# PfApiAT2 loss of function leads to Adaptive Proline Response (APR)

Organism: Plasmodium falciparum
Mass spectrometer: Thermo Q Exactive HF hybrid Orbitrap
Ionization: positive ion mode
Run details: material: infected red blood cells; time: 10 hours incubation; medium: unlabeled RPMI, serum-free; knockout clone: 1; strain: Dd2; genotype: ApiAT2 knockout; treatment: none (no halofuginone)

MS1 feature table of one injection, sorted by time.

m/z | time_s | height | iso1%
623.502 | 297 | 3.8e5 | 47
124.087 | 297 | 1.4e6 | -
138.042 | 297 | 1.1e6 | -
792.218 | 297 | 4.0e5 | -
671.176 | 297 | 3.2e5 | 34
137.040 | 297 | 5.3e5 | -
137.050 | 297 | 4.6e5 | -
614.180 | 298 | 2.2e6 | 37
669.179 | 298 | 9.8e5 | 36
600.506 | 298 | 3.8e5 | -
629.547 | 298 | 3.7e5 | -
752.213 | 298 | 1.7e6 | 45
599.503 | 299 | 8.7e5 | -
597.487 | 299 | 4.3e5 | 41
102.128 | 300 | 7.0e5 | -
269.087 | 300 | 3.3e5 | -
601.518 | 300 | 1.8e6 | 42
124.087 | 300 | 1.2e6 | -
605.550 | 301 | 1.7e6 | 41
712.203 | 301 | 3.8e5 | -
576.506 | 301 | 5.2e5 | -
577.518 | 302 | 2.2e6 | 43
575.503 | 302 | 1.2e6 | -
573.487 | 302 | 3.6e5 | 44
107.070 | 302 | 3.3e5 | -
150.055 | 302 | 1.9e6 | -
124.087 | 302 | 1.4e6 | -
711.200 | 302 | 8.3e5 | -
182.985 | 302 | 4.7e5 | -
713.198 | 302 | 3.1e5 | 53
466.175 | 303 | 3.6e5 | 18
652.149 | 303 | 4.8e5 | -
449.148 | 303 | 3.7e5 | 20
684.162 | 303 | 3.4e5 | -
549.488 | 303 | 2.6e5 | -
150.055 | 304 | 1.5e6 | -
108.081 | 304 | 1.4e6 | -
130.159 | 304 | 9.5e5 | -
168.065 | 305 | 1.8e6 | -
125.071 | 305 | 2.9e5 | -
163.133 | 306 | 1.4e6 | -
124.087 | 306 | 1.2e6 | -
268.103 | 308 | 1.2e6 | -
130.159 | 308 | 8.6e5 | 9
483.376 | 308 | 3.3e5 | -
214.100 | 309 | 2.9e5 | -
124.087 | 309 | 1.1e6 | -
137.046 | 311 | 2.2e6 | -
284.331 | 311 | 1.9e6 | 19
230.140 | 311 | 1.9e6 | -
163.133 | 311 | 1.6e6 | -
108.081 | 311 | 1.5e6 | -
124.087 | 311 | 1.3e6 | -
130.159 | 311 | 1.0e6 | -
288.289 | 311 | 3.9e5 | -
586.299 | 311 | 3.5e5 | 34
107.070 | 311 | 2.9e5 | -
263.073 | 311 | 2.9e5 | -
100.076 | 311 | 2.8e5 | -
83.060 | 311 | 2.8e5 | -
202.216 | 311 | 2.7e5 | -
228.195 | 311 | 2.7e5 | 19
125.071 | 311 | 3.2e5 | -
134.045 | 313 | 1.2e6 | 4
651.144 | 313 | 9.9e5 | -
223.988 | 313 | 4.4e5 | -
653.141 | 313 | 3.3e5 | -
283.174 | 314 | 1.0e6 | -
177.050 | 314 | 8.0e5 | -
130.159 | 314 | 7.7e5 | -
83.060 | 314 | 2.9e5 | -
184.073 | 314 | 4.9e5 | -
146.081 | 314 | 3.4e5 | -
300.201 | 315 | 9.6e5 | -
669.179 | 315 | 4.9e5 | 36
338.341 | 315 | 8.7e5 | 25
603.534 | 315 | 5.4e5 | -
577.518 | 315 | 4.9e5 | 40
369.351 | 315 | 3.9e5 | -
339.288 | 315 | 3.0e5 | -
601.518 | 315 | 2.9e5 | -
575.502 | 315 | 2.8e5 | -
165.113 | 315 | 1.1e6 | -
141.958 | 315 | 1.5e6 | -
163.133 | 315 | 1.4e6 | -
182.985 | 315 | 1.1e6 | -
131.930 | 315 | 5.2e5 | -
172.956 | 315 | 5.0e5 | -
159.969 | 315 | 5.0e5 | -
113.964 | 315 | 2.8e5 | -
130.159 | 316 | 7.3e5 | -
305.156 | 317 | 5.0e5 | 13
83.060 | 317 | 2.7e5 | -
505.389 | 318 | 4.4e5 | 67
165.113 | 318 | 1.2e6 | -
182.985 | 319 | 2.5e6 | 5
163.133 | 319 | 1.4e6 | -
159.969 | 319 | 1.2e6 | -
172.956 | 319 | 8.2e5 | -
131.930 | 319 | 7.4e5 | -
113.964 | 319 | 5.6e5 | -
98.512 | 319 | 3.9e5 | -
74.096 | 319 | 3.0e6 | -
214.100 | 319 | 2.7e5 | -
83.060 | 319 | 3.0e5 | -
182.985 | 321 | 2.3e6 | -
141.958 | 321 | 1.7e6 | -
159.969 | 321 | 7.0e5 | -
98.512 | 321 | 4.6e5 | -
172.956 | 321 | 4.4e5 | -
224.011 | 321 | 2.7e5 | -
113.964 | 321 | 2.7e5 | -
131.930 | 321 | 2.5e5 | -
712.203 | 322 | 2.9e5 | -
341.304 | 322 | 2.3e6 | 21
477.297 | 322 | 2.0e6 | 28
535.300 | 322 | 8.6e5 | 24
214.100 | 323 | 2.5e5 | -
493.292 | 323 | 2.0e6 | 23
511.303 | 323 | 1.6e6 | 27
475.281 | 323 | 1.1e6 | 26
339.289 | 323 | 1.1e6 | 22
533.285 | 323 | 4.4e5 | 27
163.133 | 324 | 1.4e6 | -
284.098 | 324 | 1.2e6 | -
306.080 | 324 | 3.9e5 | 12
550.628 | 324 | 3.5e5 | 41
481.292 | 324 | 2.7e5 | 28
152.056 | 324 | 2.0e6 | -
507.269 | 325 | 2.8e5 | 23
675.223 | 325 | 2.8e5 | 48
467.276 | 326 | 2.0e6 | 27
485.287 | 326 | 1.5e6 | 23
313.273 | 326 | 1.2e6 | 21
449.265 | 326 | 1.1e6 | 22
721.229 | 326 | 9.2e5 | 45
527.402 | 326 | 3.4e5 | 71
83.615 | 326 | 2.5e5 | -
774.541 | 326 | 2.2e6 | 51
108.081 | 326 | 1.1e6 | -
772.525 | 327 | 2.7e5 | 49
83.616 | 327 | 6.1e5 | -
83.392 | 327 | 3.8e5 | -
788.520 | 328 | 6.2e5 | 47
83.728 | 328 | 3.0e5 | -
748.525 | 328 | 2.8e6 | 47
141.958 | 328 | 6.4e5 | -
182.985 | 328 | 4.9e5 | -
118.065 | 329 | 7.1e5 | -
738.542 | 329 | 4.7e5 | 47
790.536 | 329 | 1.4e6 | 52
80.502 | 329 | 3.2e5 | -
85.169 | 330 | 4.3e5 | -
722.510 | 330 | 4.2e5 | -
153.053 | 330 | 3.7e5 | -
85.393 | 331 | 6.1e5 | -
82.278 | 331 | 3.2e5 | -
85.505 | 331 | 2.6e5 | -
174.038 | 331 | 1.3e6 | 6
211.105 | 331 | 7.3e5 | -
85.170 | 331 | 7.2e5 | -
137.045 | 331 | 7.1e5 | -
118.065 | 331 | 6.9e5 | -
728.557 | 331 | 6.6e5 | 43
755.572 | 331 | 4.7e5 | 28
153.053 | 331 | 4.5e5 | -
780.551 | 331 | 4.5e5 | -
85.281 | 331 | 3.0e5 | -
84.946 | 331 | 2.6e5 | -
325.087 | 331 | 2.5e5 | 14
754.535 | 331 | 6.8e5 | 57
762.504 | 332 | 3.8e5 | 50
204.086 | 332 | 3.3e5 | -
752.519 | 332 | 5.1e5 | 52
599.503 | 332 | 2.9e5 | 44
770.562 | 333 | 2.3e6 | 35
726.538 | 333 | 1.1e6 | -
82.279 | 333 | 8.3e5 | -
82.390 | 333 | 3.5e5 | -
82.055 | 333 | 4.6e5 | -
118.065 | 333 | 6.7e5 | -
82.726 | 333 | 4.9e5 | -
727.545 | 333 | 4.6e5 | -
702.541 | 334 | 8.0e5 | 52
726.505 | 334 | 2.7e5 | 50
700.526 | 334 | 4.1e5 | 46
724.490 | 334 | 2.7e5 | 34
82.727 | 334 | 7.9e5 | -
603.534 | 334 | 4.0e5 | 53
244.079 | 334 | 3.6e5 | 10
82.838 | 334 | 3.1e5 | -
82.614 | 334 | 2.7e5 | -
82.503 | 335 | 6.2e5 | -
118.065 | 335 | 7.2e5 | -
326.377 | 335 | 3.8e5 | -
710.474 | 335 | 2.9e5 | 38
79.835 | 335 | 7.4e5 | -
732.552 | 336 | 1.0e6 | 45
730.536 | 336 | 8.8e5 | 48
728.521 | 336 | 4.7e5 | 46
578.522 | 336 | 3.0e5 | -
79.612 | 336 | 7.7e5 | -
79.834 | 336 | 3.2e5 | -
79.836 | 337 | 1.2e6 | -
79.948 | 337 | 5.0e5 | -
79.612 | 337 | 1.1e6 | -
577.518 | 337 | 8.3e5 | -
108.081 | 337 | 7.4e5 | -
575.503 | 337 | 6.1e5 | 35
79.724 | 337 | 3.9e5 | -
79.611 | 337 | 3.3e5 | -
205.068 | 337 | 1.6e6 | -
712.489 | 337 | 4.1e5 | 40
360.361 | 338 | 1.2e6 | 27
242.284 | 338 | 6.7e5 | 18
79.388 | 338 | 5.1e5 | -
136.061 | 338 | 2.3e6 | -
704.521 | 338 | 1.9e6 | 38
702.505 | 338 | 8.9e5 | 42
344.227 | 338 | 7.3e5 | 17
700.489 | 339 | 6.3e5 | 36
688.489 | 339 | 2.0e6 | 42
108.081 | 339 | 9.3e5 | -
137.045 | 339 | 7.9e5 | -
183.086 | 339 | 4.9e5 | -
83.576 | 339 | 4.5e5 | -
129.055 | 339 | 4.3e5 | -
187.218 | 339 | 2.7e5 | -
339.288 | 339 | 2.1e6 | 22
124.087 | 339 | 1.7e6 | -
599.318 | 339 | 3.2e5 | 25
676.489 | 340 | 2.8e5 | 40
686.473 | 340 | 1.5e6 | 45
102.128 | 340 | 3.6e5 | -
732.515 | 340 | 3.6e5 | 57
652.383 | 340 | 3.1e5 | -
627.533 | 340 | 2.9e5 | 37
662.474 | 341 | 5.8e5 | 44
384.114 | 341 | 5.5e5 | -
754.535 | 341 | 4.5e5 | 57
780.551 | 341 | 3.3e5 | 68
730.500 | 341 | 2.9e5 | -
678.175 | 341 | 3.0e5 | -
535.400 | 341 | 2.8e5 | -
721.229 | 341 | 7.2e5 | 43
337.273 | 341 | 5.6e5 | 25
614.180 | 341 | 4.9e5 | -
359.305 | 341 | 2.9e5 | -
362.341 | 342 | 4.2e5 | 23
784.510 | 342 | 8.7e5 | 48
74.096 | 342 | 2.4e6 | -
787.529 | 342 | 6.9e5 | -
187.218 | 342 | 5.4e5 | -
760.582 | 342 | 3.5e5 | -
782.495 | 342 | 2.8e5 | 52
788.541 | 342 | 2.6e6 | 48
328.320 | 342 | 7.9e5 | -
307.216 | 342 | 5.8e5 | 21
758.566 | 342 | 3.8e5 | 59
756.550 | 342 | 2.8e5 | 65
786.526 | 343 | 1.3e6 | -
186.228 | 343 | 1.6e6 | -
326.305 | 343 | 2.6e5 | -
790.555 | 344 | 8.6e5 | 45
571.428 | 344 | 5.8e5 | 58
83.576 | 344 | 4.8e5 | -
86.095 | 344 | 3.3e5 | -
186.512 | 344 | 2.7e5 | -
732.552 | 344 | 1.8e6 | 50
730.536 | 344 | 7.9e5 | 43
583.323 | 344 | 6.7e5 | 27
214.100 | 344 | 2.8e5 | -
187.218 | 345 | 8.4e5 | -
762.526 | 345 | 7.3e5 | -
102.128 | 345 | 3.9e5 | -
108.081 | 345 | 1.3e6 | -
314.305 | 345 | 7.6e5 | -
760.510 | 345 | 5.6e5 | 41
107.070 | 345 | 3.6e5 | -
186.205 | 345 | 2.6e5 | -
349.292 | 345 | 2.9e5 | -
186.212 | 345 | 1.6e6 | -
298.346 | 345 | 5.0e5 | 26
314.341 | 345 | 4.3e5 | -
186.207 | 345 | 3.2e5 | -
581.307 | 346 | 2.7e5 | -
118.065 | 346 | 8.2e5 | -
186.210 | 346 | 6.5e5 | -
186.230 | 347 | 1.9e6 | -
408.415 | 347 | 5.3e5 | -
256.299 | 347 | 4.7e5 | -
626.367 | 347 | 3.3e5 | 50
711.200 | 347 | 2.9e5 | 54
763.528 | 347 | 3.1e5 | -
249.184 | 347 | 2.7e5 | -
216.096 | 347 | 2.6e5 | -
141.958 | 347 | 4.0e5 | -
615.178 | 348 | 1.8e6 | -
407.412 | 348 | 1.6e6 | -
348.289 | 348 | 1.1e6 | -
409.409 | 348 | 5.3e5 | -
182.985 | 348 | 3.7e5 | -
214.079 | 348 | 3.1e5 | -
122.097 | 348 | 2.6e5 | -
621.415 | 348 | 3.9e5 | 41
270.315 | 348 | 2.4e6 | 16
187.218 | 348 | 9.2e5 | 15
350.305 | 348 | 5.6e5 | 30
244.079 | 348 | 4.3e5 | -
86.095 | 348 | 4.3e5 | -
555.292 | 348 | 3.8e5 | -
557.412 | 348 | 3.6e5 | 56
286.273 | 348 | 2.6e5 | -
228.268 | 349 | 2.8e6 | 18
286.310 | 349 | 8.9e5 | -
187.218 | 350 | 6.2e5 | -
131.162 | 350 | 1.6e6 | -
340.393 | 350 | 1.3e6 | 38
326.377 | 350 | 8.5e5 | 25
330.300 | 350 | 5.9e5 | -
214.100 | 350 | 2.7e5 | -
316.320 | 350 | 2.2e6 | -
244.263 | 350 | 6.2e5 | 18
284.347 | 350 | 3.8e5 | -
223.988 | 350 | 2.7e5 | -
317.324 | 351 | 4.0e5 | -
636.422 | 351 | 3.5e5 | 29
146.980 | 352 | 1.2e6 | -
214.081 | 352 | 2.5e5 | -
593.441 | 352 | 7.7e5 | 61
272.294 | 352 | 2.5e5 | -
130.162 | 353 | 3.9e5 | -
284.345 | 353 | 2.9e5 | -
312.362 | 353 | 1.2e6 | 22
298.346 | 353 | 5.3e5 | 25
200.237 | 354 | 3.0e6 | 15
302.305 | 354 | 2.9e6 | 22
388.253 | 354 | 1.3e6 | -
608.392 | 354 | 6.5e5 | -
400.378 | 354 | 5.5e5 | -
429.376 | 354 | 3.8e5 | -
103.956 | 355 | 7.4e5 | -
409.408 | 355 | 7.1e5 | -
217.107 | 355 | 3.1e5 | -
186.512 | 355 | 2.6e5 | -
112.051 | 355 | 2.5e5 | -
407.412 | 355 | 2.1e6 | -
402.393 | 355 | 1.7e6 | 30
428.373 | 355 | 1.3e6 | -
398.362 | 355 | 7.3e5 | 22
621.415 | 355 | 6.4e5 | -
393.209 | 355 | 5.1e5 | -
86.096 | 355 | 4.9e5 | -
416.373 | 355 | 4.6e5 | 36
670.393 | 355 | 3.6e5 | 39
650.181 | 355 | 2.9e5 | -
214.099 | 355 | 2.9e5 | -
412.984 | 355 | 2.8e5 | -
185.934 | 355 | 2.8e5 | -
624.385 | 355 | 2.7e5 | -
108.081 | 356 | 1.0e6 | -
107.070 | 356 | 4.0e5 | -
123.964 | 356 | 5.5e5 | -
187.218 | 356 | 9.5e5 | 16
408.415 | 356 | 5.5e5 | -
222.221 | 356 | 2.9e5 | -
121.966 | 357 | 9.4e5 | -
368.351 | 357 | 2.8e5 | -
372.346 | 358 | 8.1e5 | 25
86.096 | 358 | 3.1e5 | -
105.954 | 358 | 4.7e5 | -
558.318 | 358 | 6.4e5 | 34
353.935 | 358 | 3.7e5 | -
145.985 | 359 | 3.7e5 | -
103.956 | 359 | 9.9e5 | -
367.237 | 359 | 3.9e5 | -
374.362 | 359 | 3.7e5 | -
284.347 | 359 | 3.0e5 | -
746.568 | 360 | 7.6e5 | 45
112.051 | 360 | 2.3e6 | -
266.074 | 360 | 1.1e6 | 11
244.092 | 360 | 1.1e6 | -
303.140 | 360 | 9.9e5 | 14
556.302 | 360 | 3.2e5 | 39
342.336 | 360 | 3.1e5 | -
744.552 | 360 | 2.8e5 | 44
530.287 | 360 | 1.5e6 | 31
615.453 | 360 | 6.7e5 | 77
634.393 | 360 | 4.5e5 | 44
87.055 | 360 | 4.3e5 | -
217.154 | 361 | 3.7e5 | -
256.299 | 361 | 2.2e6 | 19
374.326 | 361 | 7.8e5 | 27
200.201 | 361 | 5.1e5 | -
130.154 | 361 | 4.4e5 | -
186.234 | 361 | 4.5e5 | -
274.273 | 362 | 8.6e5 | -
182.190 | 362 | 1.0e6 | -
298.310 | 362 | 9.1e5 | -
187.218 | 362 | 5.0e5 | -
